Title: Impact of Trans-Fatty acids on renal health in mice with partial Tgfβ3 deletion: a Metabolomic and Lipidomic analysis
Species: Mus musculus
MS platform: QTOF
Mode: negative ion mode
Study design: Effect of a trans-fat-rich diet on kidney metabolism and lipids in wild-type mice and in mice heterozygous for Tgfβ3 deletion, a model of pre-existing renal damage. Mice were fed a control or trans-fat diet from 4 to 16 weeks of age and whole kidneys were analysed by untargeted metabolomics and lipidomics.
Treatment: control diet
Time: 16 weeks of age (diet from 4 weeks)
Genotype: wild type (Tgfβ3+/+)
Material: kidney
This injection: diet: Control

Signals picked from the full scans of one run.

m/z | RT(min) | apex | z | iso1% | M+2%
100.953 | 9.91 | 1.7e3 | - | - | -
263.867 | 9.91 | 1.3e3 | - | - | -
226.967 | 9.91 | 1.2e3 | - | - | -
221.974 | 9.93 | 1.3e3 | - | - | -
221.970 | 9.95 | 1.5e3 | - | - | -
256.953 | 9.95 | 1.4e3 | - | - | -
289.909 | 9.96 | 1.0e3 | - | - | -
110.983 | 9.98 | 1.6e3 | - | - | -
326.919 | 9.98 | 1.3e3 | - | - | -
319.891 | 9.98 | 1.1e3 | - | - | -
799.140 | 10.00 | 1.7e3 | - | - | -
844.485 | 10.00 | 1.3e3 | 1 | 57 | -
291.881 | 10.00 | 1.1e3 | - | - | -
291.900 | 10.00 | 1.0e3 | - | - | -
398.034 | 10.01 | 1.1e3 | - | - | -
577.086 | 10.03 | 1.3e3 | - | - | -
429.048 | 10.05 | 2.6e3 | - | - | -
330.031 | 10.05 | 1.4e3 | - | - | -
779.503 | 10.05 | 1.3e3 | - | - | -
226.998 | 10.08 | 2.3e3 | - | - | -
672.027 | 10.10 | 1.3e3 | - | - | -
152.898 | 10.10 | 1.2e3 | - | - | -
292.984 | 10.10 | 1.2e3 | - | - | -
549.338 | 10.13 | 2.3e3 | 1 | 34 | -
558.233 | 10.15 | 2.5e3 | 1 | 33 | 64
244.972 | 10.15 | 1.4e3 | - | - | -
568.262 | 10.16 | 2.7e3 | 1 | 30 | 33
972.587 | 10.18 | 1.1e3 | 1 | 67 | -
369.012 | 10.20 | 1.1e3 | - | - | -
355.987 | 10.21 | 1.9e3 | - | - | -
221.975 | 10.23 | 1.4e3 | - | - | -
426.891 | 10.23 | 1.2e3 | - | - | -
745.049 | 10.23 | 1.2e3 | - | - | -
386.985 | 10.23 | 1.0e3 | - | - | -
580.263 | 10.26 | 1.6e3 | - | - | -
725.122 | 10.28 | 1.4e3 | - | - | -
746.046 | 10.28 | 1.3e3 | - | - | -
570.236 | 10.30 | 1.4e3 | - | - | -
561.338 | 10.30 | 1.3e3 | - | - | -
244.974 | 10.38 | 1.3e3 | - | - | -
403.049 | 10.40 | 1.3e3 | - | - | -
211.021 | 10.43 | 1.1e3 | - | - | -
281.967 | 10.45 | 1.5e3 | - | - | -
430.007 | 10.46 | 2.6e3 | - | - | -
283.008 | 10.46 | 1.0e3 | - | - | -
503.066 | 10.48 | 1.8e3 | - | - | -
182.898 | 10.48 | 1.3e3 | - | - | -
282.011 | 10.50 | 1.7e3 | - | - | -
304.913 | 10.53 | 2.5e3 | - | - | -
129.867 | 10.55 | 1.1e3 | - | - | -
225.005 | 10.56 | 1.2e3 | - | - | -
326.915 | 10.56 | 1.1e3 | - | - | -
365.922 | 10.56 | 1.0e3 | - | - | -
356.030 | 10.58 | 3.0e3 | - | - | -
300.937 | 10.58 | 1.1e3 | - | - | -
800.133 | 10.60 | 1.3e3 | - | - | -
256.938 | 10.61 | 1.7e3 | - | - | -
394.894 | 10.61 | 1.0e3 | - | - | -
152.898 | 10.63 | 1.2e3 | - | - | -
1225.741 | 10.65 | 1.4e3 | 1 | 64 | -
651.104 | 10.66 | 1.3e3 | - | - | -
99.945 | 10.66 | 1.0e3 | - | - | -
744.048 | 10.68 | 1.8e3 | - | - | -
146.922 | 10.70 | 1.1e3 | - | - | -
794.509 | 10.71 | 3.5e3 | 1 | 44 | 20
248.964 | 10.71 | 1.3e3 | - | - | -
801.133 | 10.71 | 1.1e3 | - | - | -
164.930 | 10.75 | 1.4e3 | - | - | -
732.563 | 10.75 | 1.0e3 | - | - | -
104.929 | 10.76 | 1.9e3 | - | - | -
449.971 | 10.78 | 2.4e3 | - | - | -
1019.957 | 10.78 | 1.7e3 | - | - | -
340.985 | 10.81 | 1.6e3 | - | - | -
256.953 | 10.81 | 1.1e3 | - | - | -
119.010 | 10.81 | 1.0e3 | - | - | -
221.951 | 10.83 | 2.9e3 | - | - | -
876.605 | 10.86 | 3.3e3 | 1 | 59 | 27
719.534 | 10.86 | 1.9e3 | 1 | 46 | -
742.547 | 10.88 | 2.2e3 | 1 | 50 | -
326.921 | 10.90 | 1.0e3 | - | - | -
322.888 | 10.91 | 1.1e3 | - | - | -
237.953 | 10.91 | 1.0e3 | - | - | -
117.931 | 10.91 | 1.0e3 | - | - | -
448.976 | 10.93 | 1.8e3 | - | - | -
369.012 | 10.96 | 1.2e3 | - | - | -
430.047 | 11.00 | 1.0e3 | - | - | -
138.906 | 11.01 | 1.4e3 | - | - | -
221.968 | 11.01 | 1.3e3 | - | - | -
183.923 | 11.05 | 1.1e3 | - | - | -
377.949 | 11.08 | 1.2e3 | - | - | -
1068.667 | 11.11 | 2.6e3 | 1 | 60 | 24
357.027 | 11.11 | 2.0e3 | - | - | -
819.067 | 11.11 | 1.7e3 | - | - | -
110.982 | 11.11 | 1.3e3 | - | - | -
137.900 | 11.18 | 1.0e3 | - | - | -
166.866 | 11.21 | 1.6e3 | - | - | -
818.067 | 11.23 | 2.2e3 | - | - | -
820.064 | 11.23 | 2.0e3 | 1 | 63 | 47
218.884 | 11.25 | 1.2e3 | - | - | -
371.958 | 11.26 | 1.2e3 | - | - | -
256.952 | 11.26 | 1.1e3 | - | - | -
846.501 | 11.28 | 1.7e3 | 1 | 57 | -
879.088 | 11.28 | 1.2e3 | - | - | -
221.975 | 11.30 | 1.4e3 | - | - | -
237.020 | 11.31 | 1.2e3 | - | - | -
814.541 | 11.33 | 2.2e3 | - | - | -
893.482 | 11.33 | 1.1e3 | - | - | -
686.532 | 11.36 | 1.5e3 | - | - | -
841.502 | 11.38 | 2.8e3 | 1 | 58 | -
876.497 | 11.38 | 1.0e3 | 1 | 51 | -
456.009 | 11.38 | 1.0e3 | - | - | -
890.473 | 11.40 | 1.9e3 | - | - | -
293.987 | 11.41 | 3.4e3 | - | - | -
891.478 | 11.41 | 2.0e3 | - | - | -
770.505 | 11.41 | 1.8e3 | - | - | -
371.005 | 11.41 | 1.2e3 | - | - | -
974.602 | 11.41 | 1.1e3 | 1 | 57 | -
685.529 | 11.43 | 3.1e3 | - | - | -
881.523 | 11.45 | 1.0e3 | - | - | -
769.502 | 11.50 | 3.2e3 | - | - | -
181.926 | 11.50 | 2.5e3 | - | - | -
793.503 | 11.51 | 1.9e3 | - | - | -
225.916 | 11.53 | 1.8e3 | - | - | -
860.610 | 11.53 | 1.3e3 | 1 | 57 | -
714.552 | 11.53 | 1.1e3 | - | - | -
760.557 | 11.55 | 1.6e3 | - | - | -
794.506 | 11.56 | 1.2e3 | - | - | -
397.227 | 11.56 | 1.1e3 | - | - | -
244.974 | 11.56 | 1.0e3 | - | - | -
596.011 | 11.58 | 2.3e3 | - | - | -
152.898 | 11.58 | 1.2e3 | - | - | -
221.975 | 11.65 | 1.3e3 | - | - | -
172.867 | 11.65 | 1.2e3 | - | - | -
262.860 | 11.70 | 2.1e3 | - | - | -
765.575 | 11.70 | 1.7e3 | - | - | -
202.929 | 11.70 | 1.0e3 | - | - | -
226.967 | 11.73 | 1.0e3 | - | - | -
207.975 | 11.75 | 1.1e3 | - | - | -
766.579 | 11.76 | 1.1e3 | - | - | -
521.992 | 11.80 | 2.9e3 | 1 | 46 | -
763.560 | 11.80 | 2.6e3 | 1 | 52 | -
413.003 | 11.81 | 2.0e3 | - | - | -
451.969 | 11.83 | 1.3e3 | - | - | -
160.842 | 11.83 | 1.3e3 | - | - | -
394.893 | 11.83 | 1.1e3 | - | - | -
255.942 | 11.85 | 1.6e3 | - | - | -
180.917 | 11.90 | 2.0e3 | - | - | -
431.004 | 11.90 | 1.0e3 | - | - | -
402.976 | 11.91 | 1.3e3 | - | - | -
368.006 | 11.91 | 1.3e3 | - | - | -
329.958 | 11.93 | 1.7e3 | - | - | -
239.905 | 11.93 | 1.5e3 | - | - | -
296.992 | 11.93 | 1.3e3 | - | - | -
336.875 | 11.93 | 1.1e3 | - | - | -
218.884 | 11.93 | 1.1e3 | - | - | -
327.961 | 11.95 | 1.0e3 | - | - | -
235.926 | 11.96 | 3.0e3 | - | - | -
193.030 | 11.96 | 1.2e3 | - | - | -
855.502 | 11.96 | 1.1e3 | - | - | -
523.989 | 11.98 | 1.6e3 | - | - | -
443.830 | 12.00 | 1.1e3 | - | - | -
326.904 | 12.00 | 1.1e3 | - | - | -
467.917 | 12.00 | 1.1e3 | - | - | -
598.008 | 12.03 | 1.4e3 | - | - | -
129.936 | 12.03 | 1.1e3 | - | - | -
597.011 | 12.05 | 1.1e3 | - | - | -
299.026 | 12.06 | 1.1e3 | - | - | -
374.955 | 12.08 | 3.6e3 | - | - | -
376.951 | 12.08 | 1.8e3 | - | - | -
465.920 | 12.08 | 1.5e3 | - | - | -
289.908 | 12.08 | 1.1e3 | - | - | -
256.952 | 12.08 | 1.1e3 | - | - | -
406.861 | 12.11 | 1.3e3 | - | - | -
61.989 | 12.11 | 1.0e3 | - | - | -
698.556 | 12.13 | 1.1e3 | - | - | -
258.915 | 12.15 | 1.1e3 | - | - | -
534.489 | 12.18 | 1.3e3 | - | - | -
597.485 | 12.18 | 1.1e3 | - | - | -
669.383 | 12.20 | 1.7e3 | - | - | -
311.963 | 12.20 | 1.4e3 | - | - | -
363.927 | 12.21 | 1.6e3 | - | - | -
330.953 | 12.23 | 2.5e3 | - | - | -
880.085 | 12.25 | 1.3e3 | - | - | -
798.530 | 12.25 | 1.0e3 | - | - | -
693.472 | 12.25 | 1.0e3 | - | - | -
301.932 | 12.26 | 2.2e3 | - | - | -
878.088 | 12.31 | 1.4e3 | - | - | -
460.002 | 12.33 | 2.8e3 | - | - | -
162.839 | 12.33 | 1.4e3 | - | - | -
192.930 | 12.33 | 1.3e3 | - | - | -
867.518 | 12.35 | 3.5e3 | 1 | 57 | 23
774.529 | 12.35 | 2.6e3 | 1 | 47 | -
292.986 | 12.35 | 1.4e3 | - | - | -
807.505 | 12.38 | 1.7e3 | 1 | 59 | -
100.952 | 12.38 | 1.6e3 | - | - | -
221.975 | 12.38 | 1.6e3 | - | - | -
444.021 | 12.38 | 1.5e3 | - | - | -
218.884 | 12.38 | 1.1e3 | - | - | -
843.514 | 12.43 | 1.7e3 | - | - | -
433.971 | 12.43 | 1.2e3 | - | - | -
